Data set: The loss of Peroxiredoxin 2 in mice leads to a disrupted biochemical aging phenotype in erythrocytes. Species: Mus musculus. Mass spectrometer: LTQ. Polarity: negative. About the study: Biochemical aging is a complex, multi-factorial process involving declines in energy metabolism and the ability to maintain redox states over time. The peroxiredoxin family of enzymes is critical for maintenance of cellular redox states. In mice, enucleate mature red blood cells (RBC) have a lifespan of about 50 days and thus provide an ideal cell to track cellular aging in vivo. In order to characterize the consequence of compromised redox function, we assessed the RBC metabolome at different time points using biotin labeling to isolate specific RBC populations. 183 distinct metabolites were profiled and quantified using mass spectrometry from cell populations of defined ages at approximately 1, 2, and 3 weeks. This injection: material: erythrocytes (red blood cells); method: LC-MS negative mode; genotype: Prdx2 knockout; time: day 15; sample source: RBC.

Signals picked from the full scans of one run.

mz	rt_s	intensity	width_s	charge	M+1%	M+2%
531.3	317	1.1e4	2	-	-	-
555.6	317	1.1e4	4	-	-	-
344.2	317	1.1e4	4	-	-	-
424.3	317	1.1e4	2	-	-	-
141.1	317	1.1e4	3	-	-	-
196.1	317	1.1e4	2	-	-	-
209.2	317	1.0e4	2	-	-	-
709.2	317	9.9e3	4	-	-	-
589.2	317	9.5e3	2	-	-	-
208.2	317	9.4e3	3	-	-	-
192.3	317	8.2e3	12	-	-	-
390.1	317	7.8e3	4	-	-	-
492.9	317	7.5e3	2	-	-	-
337.1	317	7.2e3	4	-	-	-
708.1	317	7.0e3	3	-	-	-
753.9	317	6.4e3	2	-	-	-
490.4	317	5.9e3	8	-	-	-
723.2	317	5.7e3	3	-	-	-
604.3	317	5.2e3	3	-	-	-
128.2	317	5.1e3	5	-	-	-
496.9	317	4.4e3	3	-	-	-
102.2	318	1.2e4	7	-	-	-
501.3	318	1.1e4	3	-	-	-
502.2	318	1.1e4	4	-	-	-
177.2	318	1.1e4	4	-	-	-
352.6	318	1.0e4	4	-	-	-
178.3	318	1.0e4	6	-	-	-
859.5	318	9.7e3	2	-	-	-
546.8	318	9.7e3	3	-	-	-
432.3	318	9.5e3	4	-	-	-
234.3	318	8.4e3	2	-	-	-
435.5	318	8.4e3	2	-	-	-
207.2	318	8.1e3	5	-	-	-
515.4	318	7.7e3	3	-	-	-
644.4	318	7.5e3	4	-	-	-
495.2	318	7.3e3	2	-	-	-
490.9	318	7.0e3	3	-	-	-
496.2	318	6.8e3	2	-	-	-
597.4	318	6.0e3	3	-	-	-
679.6	318	5.6e3	3	-	-	-
218.2	318	4.8e3	11	-	-	-
642.4	318	4.7e3	6	-	-	-
736.6	318	4.0e3	4	-	-	-
750.8	318	3.0e3	5	-	-	-
461.1	318	1.6e4	2	-	-	-
392.5	318	1.4e4	6	-	-	-
832.2	318	1.3e4	2	-	-	-
817.9	318	1.1e4	6	-	-	-
231.0	318	8.8e3	3	-	-	-
621.7	318	8.6e3	3	-	-	-
308.4	318	6.9e3	3	-	-	-
521.4	318	6.4e3	4	1	35	-
901.5	318	5.8e3	3	-	-	-
611.4	318	5.6e3	2	-	-	-
574.2	318	5.5e3	3	-	-	-
583.4	318	4.1e3	3	-	-	-
535.4	318	3.8e3	4	-	-	-
687.8	318	3.7e3	4	-	-	-
567.4	318	3.0e3	4	-	-	-
420.6	318	1.6e4	3	-	-	-
330.4	318	1.5e4	2	-	-	-
608.8	318	1.1e4	5	-	-	-
276.2	318	9.8e3	2	-	-	-
391.1	318	8.6e3	6	-	-	-
407.9	318	8.0e3	3	-	-	-
789.7	318	7.4e3	3	-	-	-
492.2	318	6.8e3	4	-	-	-
765.5	318	4.9e3	3	-	-	-
140.2	318	4.2e3	3	-	-	-
646.1	319	8.1e3	3	-	-	-
379.3	319	6.2e3	5	-	-	-
176.1	319	6.1e3	2	-	-	-
658.1	319	6.0e3	3	-	-	-
500.5	319	5.8e3	3	-	-	-
654.6	319	5.4e3	2	-	-	-
479.9	319	5.1e3	3	-	-	-
786.6	319	2.2e3	4	-	-	-
388.2	319	1.3e4	2	-	-	-
233.2	319	1.3e4	2	-	-	-
412.3	319	1.1e4	5	-	-	-
502.7	319	6.9e3	5	-	-	-
678.1	319	5.1e3	5	-	-	-
643.0	319	3.3e3	3	-	-	-
713.7	319	1.7e3	3	-	-	-
375.2	319	1.3e4	14	-	-	-
489.3	319	1.3e4	2	-	-	-
411.4	319	1.2e4	2	-	-	-
355.3	319	1.2e4	2	-	-	-
393.2	319	7.5e3	2	-	-	-
433.0	319	6.5e3	2	-	-	-
550.5	320	7.7e3	4	-	-	-
649.6	320	6.0e3	2	-	-	-
350.3	320	5.9e3	7	-	-	-
306.4	320	5.0e3	3	-	-	-
675.6	320	4.9e3	2	-	-	-
486.4	320	4.9e3	4	-	-	-
380.4	320	4.8e3	3	-	-	-
659.2	320	4.5e3	5	-	-	-
449.5	320	1.5e4	2	-	-	-
470.2	320	1.5e4	2	-	-	-
